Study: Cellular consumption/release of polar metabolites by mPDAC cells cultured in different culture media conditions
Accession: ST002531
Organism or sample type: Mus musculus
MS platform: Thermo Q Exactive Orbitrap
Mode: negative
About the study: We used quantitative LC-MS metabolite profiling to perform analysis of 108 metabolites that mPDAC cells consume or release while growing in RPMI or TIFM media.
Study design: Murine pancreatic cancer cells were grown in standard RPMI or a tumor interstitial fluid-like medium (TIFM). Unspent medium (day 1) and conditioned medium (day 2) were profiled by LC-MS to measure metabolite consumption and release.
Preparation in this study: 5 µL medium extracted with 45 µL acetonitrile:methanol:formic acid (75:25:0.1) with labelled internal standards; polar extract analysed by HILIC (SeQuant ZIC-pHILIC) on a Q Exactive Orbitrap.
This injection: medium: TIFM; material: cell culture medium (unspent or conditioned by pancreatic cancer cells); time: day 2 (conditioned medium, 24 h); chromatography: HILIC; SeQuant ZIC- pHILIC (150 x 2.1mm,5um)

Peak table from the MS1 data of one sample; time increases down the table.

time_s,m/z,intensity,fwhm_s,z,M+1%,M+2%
510,406.906,2.9e4,18,-,-,-
510,81.046,2.8e4,26,-,-,-
510,349.727,2.5e4,11,-,-,-
510,334.971,2.3e4,7,-,-,-
510,73.030,2.3e4,15,-,-,-
510,246.983,2.3e4,11,-,-,-
510,87.978,2.2e4,6,-,-,-
510,186.108,2.2e4,12,-,-,-
511,167.015,2.4e4,20,-,-,-
513,344.130,8.1e4,14,-,-,-
513,136.045,5.2e4,11,-,-,-
513,156.945,3.5e4,29,-,-,-
513,94.990,3.4e4,29,-,-,-
514,91.031,3.0e4,37,-,-,-
514,362.061,2.7e4,24,-,-,-
514,152.004,2.1e4,21,-,-,-
515,195.908,2.4e5,33,1,9,-
515,196.905,6.8e4,19,-,-,-
515,273.885,6.6e4,30,-,-,-
515,242.054,6.1e4,15,-,-,-
515,192.913,5.9e4,36,-,-,-
515,277.966,5.9e4,32,-,-,-
515,113.025,4.5e4,18,-,-,-
515,159.489,3.8e4,19,-,-,-
515,113.000,2.5e4,24,-,-,-
516,181.083,2.3e5,12,-,-,-
516,179.058,1.5e5,18,1,8,-
516,94.978,1.0e5,20,-,-,-
516,286.061,5.9e4,12,-,-,-
516,172.952,5.7e4,26,-,-,-
516,155.948,4.8e4,27,-,-,-
516,137.988,4.8e4,18,-,-,-
516,485.138,3.7e4,14,-,-,-
516,290.896,3.4e4,19,-,-,-
516,220.938,2.6e4,31,-,-,-
516,293.893,2.6e4,16,-,-,-
516,383.118,2.1e4,10,-,-,-
516,360.891,2.1e4,16,-,-,-
517,361.010,9.9e4,14,-,-,-
517,120.058,4.1e4,12,-,-,-
517,283.032,3.9e4,15,-,-,-
517,360.014,3.8e4,24,-,-,-
517,364.039,2.6e4,6,-,-,-
517,206.952,2.3e4,26,-,-,-
517,239.025,2.0e4,11,-,-,-
518,215.035,8.6e4,15,-,-,-
518,184.090,5.4e4,13,-,-,-
518,190.074,5.1e4,12,-,-,-
518,356.053,4.7e4,11,-,-,-
518,182.095,3.9e4,10,-,-,-
518,85.030,3.7e4,36,-,-,-
518,71.014,2.8e4,14,-,-,-
518,184.038,2.2e4,20,-,-,-
520,308.998,1.0e5,12,1,14,-
520,411.093,8.9e4,27,-,-,-
520,313.011,6.5e4,11,-,-,-
520,236.955,6.3e4,26,-,-,-
520,350.864,5.8e4,27,-,-,-
520,143.036,4.7e4,24,-,-,-
520,334.994,3.7e4,10,-,-,-
520,349.122,3.3e4,10,-,-,-
520,438.988,3.0e4,13,-,-,-
520,104.004,2.9e4,18,-,-,-
520,276.023,2.5e4,13,-,-,-
520,124.008,2.2e4,25,-,-,-
521,174.963,9.4e4,31,-,-,-
521,166.959,7.9e4,25,-,-,-
521,135.946,7.0e4,23,-,-,-
521,75.009,3.3e4,25,-,-,-
521,415.985,3.3e4,10,-,-,-
521,326.144,2.7e4,13,-,-,-
521,376.894,2.6e4,27,-,-,-
522,164.040,2.3e5,12,1,12,-
522,80.917,8.2e4,11,-,-,-
522,311.904,7.2e4,21,-,-,-
522,115.034,5.6e4,12,-,-,-
522,370.872,5.4e4,23,-,-,-
522,134.974,3.6e4,33,-,-,-
522,175.956,2.7e4,26,-,-,-
522,386.976,2.4e4,7,-,-,-
522,272.924,2.3e4,20,-,-,-
522,294.891,2.0e4,13,-,-,-
523,102.057,1.7e5,18,-,-,-
523,338.007,1.5e5,12,1,27,-
523,298.916,7.7e4,26,1,26,-
523,296.085,5.1e4,11,-,-,-
523,172.953,4.8e4,10,-,-,-
523,421.001,3.9e4,12,-,-,-
523,284.270,2.5e4,35,-,-,-
524,188.941,9.4e4,38,-,-,-
524,237.952,4.2e4,25,-,-,-
524,106.070,3.4e4,13,-,-,-
524,115.004,2.7e4,10,-,-,-
524,171.053,2.1e4,12,-,-,-
524,865.190,2.0e4,19,-,-,-
526,313.934,1.3e5,26,-,-,-
526,173.083,1.1e5,10,-,-,-
526,292.894,9.8e4,27,-,-,-
526,234.923,9.8e4,31,-,-,-
526,228.934,6.1e4,30,-,-,-
526,244.096,5.9e4,14,-,-,-
526,312.901,5.4e4,21,-,-,-
526,233.976,2.3e4,35,-,-,-
526,86.000,2.2e4,7,-,-,-
526,120.013,2.2e4,7,-,-,-
527,340.989,8.9e4,8,-,-,-
527,182.034,7.0e4,8,-,-,-
527,212.053,6.3e4,16,-,-,-
527,166.015,5.6e4,11,-,-,-
527,162.962,5.1e4,23,-,-,-
527,184.970,4.9e4,38,-,-,-
527,187.094,4.1e4,11,-,-,-
527,167.853,3.6e4,6,-,-,-
528,122.969,7.7e4,36,-,-,-
528,169.851,4.1e4,8,-,-,-
528,335.052,3.7e4,8,-,-,-
528,320.898,3.2e4,26,-,-,-
528,274.883,3.1e4,20,-,-,-
528,157.125,2.5e4,16,-,-,-
528,222.767,2.5e4,6,-,-,-
528,389.986,2.1e4,6,-,-,-
528,271.320,2.0e4,14,-,-,-
529,238.004,2.6e5,12,-,-,-
529,258.984,8.5e4,16,-,-,-
529,260.982,8.5e4,16,-,-,-
529,216.020,5.6e4,8,-,-,-
529,233.108,5.3e4,10,-,-,-
529,358.883,3.6e4,19,-,-,-
529,338.898,2.5e4,12,-,-,-
529,294.906,2.3e4,22,-,-,-
529,662.407,2.1e4,12,-,-,-
529,553.710,2.0e4,8,-,-,-
530,236.006,2.5e5,11,-,-,-
530,398.876,3.1e4,25,-,-,-
530,115.004,3.1e4,7,-,-,-
530,260.732,2.5e4,6,-,-,-
530,267.020,2.3e4,5,-,-,-
532,410.840,8.4e4,10,1,19,-
532,408.842,7.2e4,11,1,28,-
532,115.922,2.8e4,14,-,-,-
533,312.853,7.2e4,13,-,-,-
533,246.949,5.9e4,11,-,-,-
533,248.947,5.1e4,11,-,-,-
533,216.782,4.9e4,7,-,-,-
533,176.819,4.2e4,8,-,-,-
533,212.788,4.1e4,7,-,-,-
533,241.021,2.4e4,6,-,-,-
534,251.065,9.1e4,14,-,-,-
534,214.785,7.2e4,7,-,-,-
534,178.817,4.1e4,11,-,-,-
534,213.786,3.9e4,6,-,-,-
534,179.020,3.7e4,8,-,-,-
534,215.783,2.4e4,6,-,-,-
535,256.881,2.4e5,12,-,-,-
535,257.821,6.3e4,5,-,-,-
535,262.998,5.2e4,6,-,-,-
535,261.000,4.2e4,16,-,-,-
535,104.004,2.3e4,16,-,-,-
536,170.835,1.8e5,12,-,-,-
536,176.906,1.4e5,14,-,-,-
536,169.835,1.4e5,13,-,-,-
536,288.995,1.4e5,10,-,-,-
536,290.993,1.2e5,10,-,-,-
536,167.838,1.2e5,16,-,-,-
536,314.851,9.3e4,11,-,-,-
536,94.985,8.7e4,10,-,-,-
536,255.824,7.6e4,5,-,-,-
536,214.997,7.3e4,7,-,-,-
536,135.032,6.2e4,13,-,-,-
536,199.956,3.3e4,8,-,-,-
538,364.892,2.4e5,23,-,-,-
538,194.053,1.7e5,18,-,-,-
538,168.838,1.4e5,12,-,-,-
538,208.946,1.4e5,13,-,-,-
538,174.908,1.3e5,14,-,-,-
538,210.925,6.6e4,6,-,-,-
538,388.881,4.1e4,6,-,-,-
538,159.846,3.6e4,8,-,-,-
539,366.889,1.2e5,13,-,-,-
539,181.073,7.5e4,17,-,-,-
539,201.079,4.2e4,8,-,-,-
539,174.830,3.5e4,7,-,-,-
539,271.900,3.4e4,6,-,-,-
539,136.938,3.1e4,7,-,-,-
540,270.900,1.7e5,12,-,-,-
540,290.908,1.5e5,20,-,-,-
540,198.081,1.5e5,17,-,-,-
540,150.891,1.4e5,30,-,-,-
540,172.832,1.2e5,13,-,-,-
540,162.844,9.7e4,11,-,-,-
540,159.482,9.3e4,10,-,-,-
540,164.841,8.4e4,7,-,-,-
540,269.903,7.0e4,8,-,-,-
540,346.881,6.9e4,11,-,-,-
540,171.833,6.2e4,11,-,-,-
540,88.041,5.8e4,10,-,-,-
540,166.837,4.8e4,10,-,-,-
540,140.011,4.4e4,5,-,-,-
541,114.032,2.5e5,8,-,-,-
541,351.060,2.3e5,7,-,-,-
